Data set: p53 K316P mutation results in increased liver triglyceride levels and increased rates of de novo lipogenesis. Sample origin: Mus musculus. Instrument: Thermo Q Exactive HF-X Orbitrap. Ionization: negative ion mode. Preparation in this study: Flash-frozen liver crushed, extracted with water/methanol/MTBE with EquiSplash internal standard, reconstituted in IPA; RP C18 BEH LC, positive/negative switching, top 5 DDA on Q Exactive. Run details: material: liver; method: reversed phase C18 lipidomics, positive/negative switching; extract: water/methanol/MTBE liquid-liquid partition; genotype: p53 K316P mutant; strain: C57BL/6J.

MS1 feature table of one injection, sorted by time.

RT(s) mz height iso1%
761 415.0203 9.5e4 -
761 282.9814 9.2e4 -
761 331.0206 8.9e4 -
761 337.0094 8.1e4 -
761 421.0108 8.0e4 -
761 271.0004 7.3e4 -
762 748.6085 8.9e5 42
762 759.4815 4.9e5 56
762 784.6242 2.7e5 -
762 832.5126 2.2e5 -
762 723.4983 1.8e5 -
762 415.0014 1.5e5 -
762 465.0173 1.4e5 -
762 432.9921 1.3e5 -
762 307.0000 1.3e5 -
762 477.0169 1.2e5 -
762 411.0071 1.2e5 -
762 292.9840 1.2e5 -
762 1765.9513 1.1e5 -
762 447.0075 1.0e5 -
762 308.9976 1.0e5 -
762 493.0300 9.4e4 -
762 669.0526 7.9e4 -
762 485.0046 7.6e4 -
764 664.6260 7.1e5 50
764 824.7003 5.5e5 73
764 700.6015 3.2e5 45
764 678.6411 3.0e5 -
764 732.6308 2.6e5 -
764 392.9975 1.5e5 -
764 247.0000 1.2e5 -
764 469.0100 1.1e5 -
765 1004.7706 1.2e6 75
765 890.6879 1.1e6 57
765 1030.7855 7.8e5 66
765 916.7031 7.6e5 56
765 870.7050 6.1e5 56
765 1085.7793 2.3e5 -
765 248.9606 1.2e5 -
765 437.0040 8.8e4 -
765 355.0201 8.8e4 -
766 1801.1226 2.9e5 -
766 786.6379 2.4e5 -
766 1072.7530 1.5e5 55
766 427.0010 1.1e5 -
766 363.0067 1.1e5 -
766 276.9911 1.0e5 -
766 587.0151 8.4e4 -
768 1463.9579 1.5e5 -
768 795.5778 1.5e5 -
768 324.9910 1.1e5 -
768 583.0405 9.3e4 -
769 525.0178 1.7e5 -
769 280.9398 1.5e5 -
769 1228.8300 1.2e5 -
769 424.9865 1.1e5 -
769 507.0078 1.1e5 -
769 347.0129 9.9e4 -
769 529.0309 9.1e4 -
769 461.0041 8.7e4 -
769 511.0008 8.1e4 -
770 1012.7747 4.5e5 -
770 843.0656 1.7e5 -
770 433.0106 1.3e5 -
770 398.9879 1.3e5 -
770 511.0200 1.1e5 -
770 431.0132 9.0e4 -
772 827.7036 1.3e6 47
772 736.6834 7.7e5 43
772 636.6310 3.8e5 -
772 772.6604 3.7e5 52
772 323.0135 1.5e5 -
772 1007.7845 1.4e5 -
773 680.6571 4.3e5 40
773 955.7128 4.1e5 -
773 726.6631 2.1e5 -
773 483.0080 1.2e5 -
775 783.5268 6.5e5 46
775 828.6520 4.2e5 72
775 774.4996 3.7e5 -
775 254.9865 1.7e5 -
775 358.9948 1.7e5 -
775 236.9956 1.7e5 -
775 326.9882 1.5e5 -
775 481.0104 1.4e5 -
775 368.9977 1.3e5 -
775 218.9882 1.3e5 -
775 463.0012 1.3e5 -
775 497.0240 1.3e5 -
775 376.9853 1.2e5 -
775 382.9949 1.2e5 -
775 293.0031 1.1e5 -
775 416.9979 1.1e5 -
775 714.5085 1.1e5 -
775 406.9950 1.1e5 -
776 793.5553 1.3e6 51
776 870.6391 6.8e5 61
776 738.6626 4.7e5 -
776 773.4963 4.6e5 -
776 775.4946 3.9e5 -
776 914.7863 3.7e5 -
776 600.6103 3.7e5 -
776 618.6196 3.5e5 -
776 616.6050 3.5e5 -
776 863.5587 3.2e5 -
776 1011.7647 3.0e5 -
776 743.5453 2.9e5 -
776 1367.9034 2.5e5 107
776 312.9191 1.7e5 -
776 468.9917 1.7e5 -
776 268.9854 1.6e5 -
776 350.9886 1.6e5 -
776 451.0195 1.4e5 -
776 342.9996 1.4e5 -
776 318.9822 1.3e5 -
776 310.1776 1.3e5 -
776 451.0010 1.3e5 -
776 283.0007 1.2e5 -
776 340.9840 1.2e5 -
776 499.0014 1.1e5 -
777 678.6416 6.0e5 -
777 666.6418 3.5e5 38
777 1387.1569 3.0e5 105
777 1103.7950 2.6e5 -
777 314.9874 1.5e5 -
777 399.0069 1.2e5 -
777 395.0132 1.2e5 -
777 541.0300 1.0e5 -
777 328.9845 8.9e4 -
777 317.0032 8.7e4 -
779 710.6680 8.1e5 67
779 1393.9176 7.1e5 81
779 1014.7896 4.3e5 76
779 569.0238 1.5e5 -
779 415.0189 1.3e5 -
780 988.7756 9.0e5 55
780 1441.9151 6.8e5 94
780 1217.8352 1.4e5 -
780 361.0099 1.3e5 -
780 356.9978 1.2e5 -
780 457.0100 1.1e5 -
780 298.9935 1.0e5 -
781 1102.7912 5.1e5 -
781 864.5177 1.7e5 -
781 387.0257 1.3e5 -
781 861.6010 1.3e5 -
781 278.9867 1.2e5 -
783 1535.9210 1.1e6 81
783 1491.9309 4.8e5 81
783 1483.9039 3.8e5 87
783 1525.8893 3.7e5 109
783 532.2141 3.6e5 -
783 1671.8978 2.8e5 76
783 909.0367 2.3e5 -
783 391.0010 1.9e5 -
783 1100.7785 1.6e5 -
783 609.5582 1.2e5 -
783 425.0044 9.2e4 -
784 1603.9103 6.4e5 70
784 1594.8827 3.7e5 56
784 1552.9047 3.7e5 -
784 1533.9194 3.4e5 -
784 722.4732 2.0e5 -
784 1545.8680 1.9e5 -
784 1663.8739 1.8e5 -
784 304.9836 1.8e5 -
784 1216.8324 1.8e5 -
784 1593.8770 1.7e5 -
784 235.9260 1.5e5 -
784 674.4853 1.5e5 -
784 513.0167 1.4e5 -
784 699.4974 1.4e5 -
784 453.0169 1.4e5 -
784 469.0105 1.3e5 -
784 477.0172 1.2e5 -
784 549.0175 1.1e5 -
784 306.9996 1.1e5 -
784 497.0049 1.0e5 -
785 650.6459 1.2e6 53
785 1585.9366 7.9e5 112
785 686.6254 6.6e5 -
785 766.6940 4.0e5 -
785 1602.9186 3.2e5 -
785 1653.9255 3.2e5 114
785 1575.9054 3.2e5 125
785 756.6661 2.2e5 -
785 525.0173 2.1e5 -
785 1620.8880 1.9e5 -
785 259.0173 1.7e5 -
785 852.5745 1.7e5 -
785 473.2829 1.6e5 -
785 493.0103 1.6e5 -
785 505.0113 1.4e5 -
785 479.0137 1.3e5 -
785 467.0133 1.3e5 -
785 396.9909 1.2e5 -
785 517.0112 1.2e5 -
785 1636.8712 1.1e5 -
785 430.9950 1.1e5 -
787 694.6725 5.3e5 51
787 1201.8379 2.4e5 -
787 316.9841 1.6e5 -
787 342.9996 1.3e5 -
787 370.9943 1.3e5 -
787 377.0039 1.2e5 -
787 386.9884 1.2e5 -
787 429.0166 1.1e5 -
787 408.9918 1.1e5 -
787 445.0100 1.1e5 -
787 459.0262 1.1e5 -
787 501.0361 1.1e5 -
787 220.9838 9.7e4 -
788 1433.9519 1.0e6 85
788 845.0738 1.9e5 -
788 350.1256 1.6e5 -
788 439.0013 1.2e5 -
789 662.6466 8.8e5 38
789 698.6235 7.5e5 37
789 863.5055 3.4e5 -
789 725.6436 2.1e5 -
789 291.0068 1.4e5 -
789 392.9980 8.7e4 -
791 1520.9627 1.1e6 108
791 1561.9396 9.9e5 83
791 692.6567 6.8e5 -
791 724.6835 5.2e5 -
791 1579.9137 4.4e5 -
791 1577.9074 3.3e5 -
791 1551.9000 3.3e5 -
791 1629.9223 2.8e5 -
792 1417.9153 1.2e6 -
792 1369.9167 8.2e5 89
792 1509.9174 3.4e5 86
794 1528.9024 6.3e5 -
796 1546.8840 1.2e6 102
796 1542.8824 8.2e5 -
796 1544.8850 6.7e5 -
798 381.2322 3.4e5 -
799 862.5858 4.8e5 -
802 736.9890 8.4e5 -
802 441.2532 3.0e5 -
803 1563.9525 1.2e6 101
803 1519.9606 7.4e5 93
803 1511.9330 7.3e5 86
803 738.6996 6.6e5 -
803 1409.9497 6.0e5 90
803 810.5311 5.9e5 -
803 1631.9360 3.9e5 -
803 1623.9042 3.7e5 -
803 1579.9262 3.4e5 -
803 485.2790 2.9e5 -
803 673.4821 2.8e5 -
804 1527.9086 7.8e5 95
804 1553.9117 6.8e5 125
804 1494.9471 4.6e5 -
804 231.9315 3.2e5 -
804 1673.9138 2.9e5 -
806 1521.9765 1.1e6 76
806 1605.9207 9.1e5 83
806 1457.9492 6.5e5 70
806 828.5767 2.5e5 -
807 736.4879 6.9e5 -
807 1461.9823 6.8e5 78
807 341.1092 3.2e5 -
807 855.5988 2.4e5 -
810 1513.9386 1.1e6 85
810 1371.9323 7.4e5 109
810 1581.9309 3.6e5 -
810 831.5977 2.0e5 -
811 1419.9301 1.1e6 96
811 679.9827 7.1e5 -
811 218.7356 6.6e5 -
811 722.7049 6.0e5 -
811 711.9816 5.1e5 -
811 540.0895 4.9e5 -
811 724.6829 3.5e5 -
811 337.2057 3.3e5 -
812 1799.1109 9.5e5 57
812 1530.9234 8.6e5 76
812 297.1531 4.8e5 -
812 862.6857 4.8e5 -
812 1545.9051 4.6e5 -
812 310.1777 2.4e5 -
814 1556.9345 9.7e5 67
814 1548.8995 7.9e5 124
814 1555.9226 5.9e5 -
814 1517.9548 4.1e5 -
814 497.0961 3.9e5 -
814 1426.0770 3.7e5 -
814 803.5666 3.2e5 -
814 254.9862 3.0e5 -
814 1201.8427 2.3e5 -
814 401.0047 2.1e5 -
814 294.1827 1.9e5 -
815 1607.9377 9.7e5 85
815 299.0685 4.7e5 -
815 1616.8823 4.5e5 61
815 1533.9290 4.4e5 -
815 1465.9675 3.7e5 -
815 1599.9070 3.2e5 -
815 1602.9259 2.9e5 -
815 312.9195 2.9e5 -
816 397.2269 5.7e5 -
816 285.0161 5.4e5 -
816 321.2107 5.0e5 -
816 232.9842 1.9e5 -
818 1529.9171 8.2e5 -
818 1597.9021 3.8e5 -
818 1624.9181 3.8e5 -
818 885.5517 3.6e5 -
819 326.1879 3.0e5 -
819 377.0863 2.4e5 -
819 743.5445 1.8e5 -
819 415.0018 1.6e5 -
819 447.0079 1.5e5 -
821 1523.9890 6.4e5 112
821 762.5092 4.4e5 -
821 767.5444 4.0e5 61
821 862.5844 3.7e5 -
821 854.5933 3.3e5 -
821 764.5236 2.6e5 -
821 1075.0738 1.7e5 -
822 1437.9818 1.1e6 88
822 1411.9651 4.8e5 87
822 1460.9671 2.6e5 -
822 805.5805 1.8e5 -
822 1150.8473 1.8e5 -
822 718.4887 1.7e5 -
822 449.0050 1.5e5 -
822 845.0749 1.4e5 -
823 1464.0022 1.1e6 83
823 711.4798 5.0e5 -
823 742.5405 3.2e5 -
823 790.5413 3.0e5 -
823 736.7211 2.9e5 -
823 750.5043 2.7e5 67
823 831.5976 2.6e5 -
823 736.4882 2.6e5 -
823 1167.7277 1.7e5 -
823 348.9908 1.6e5 -
823 281.0026 1.4e5 -
825 1164.3593 3.2e5 -
825 302.2196 2.6e5 -
825 223.0282 2.4e5 -
825 475.0013 1.2e5 -
825 483.0459 1.1e5 -
826 723.4793 9.8e5 -
826 391.0011 2.0e5 -
826 324.9909 1.5e5 -
826 384.9912 1.3e5 -
827 862.6269 3.8e5 41
827 750.7001 1.9e5 -
827 281.2487 1.8e5 -
827 255.8224 1.6e5 -
827 257.8192 1.6e5 -
827 349.0103 1.5e5 -
827 279.2332 1.5e5 -
827 240.9895 1.3e5 -
827 489.0174 1.3e5 -
827 318.9823 1.2e5 -
827 531.0077 1.2e5 -
829 1169.7421 6.4e5 46
829 699.4789 6.3e5 75
829 1189.8684 6.0e5 84
829 1164.8640 5.1e5 96
829 1176.8640 4.9e5 158
829 358.9944 2.5e5 -
829 1163.8545 2.4e5 -
829 864.5355 1.8e5 -
829 407.0128 1.6e5 -
829 336.9914 1.5e5 -
829 432.9924 1.4e5 -
829 435.0074 1.3e5 -
829 339.0070 1.1e5 -
830 1489.9479 1.0e6 83
830 1373.9488 8.5e5 74
830 231.9315 4.8e5 -
830 1551.9171 3.6e5 76
830 671.4669 3.1e5 -
830 828.5763 2.8e5 -
830 473.0046 2.2e5 -
830 763.5127 2.2e5 -
830 555.0078 1.9e5 -
830 464.9981 1.8e5 -
830 744.5541 1.8e5 -
830 469.0293 1.8e5 -
830 392.9975 1.7e5 -
830 440.9987 1.7e5 -
830 437.0229 1.6e5 -
830 507.0078 1.3e5 -
830 283.0007 1.2e5 -
830 765.5278 1.2e5 -
830 511.0202 1.2e5 -
831 1504.0264 9.6e5 103
831 1463.9359 3.9e5 -
831 1465.9598 3.7e5 -
831 1395.9297 2.3e5 93
831 405.0165 1.6e5 -
831 483.0081 1.5e5 -
831 370.9942 1.5e5 -
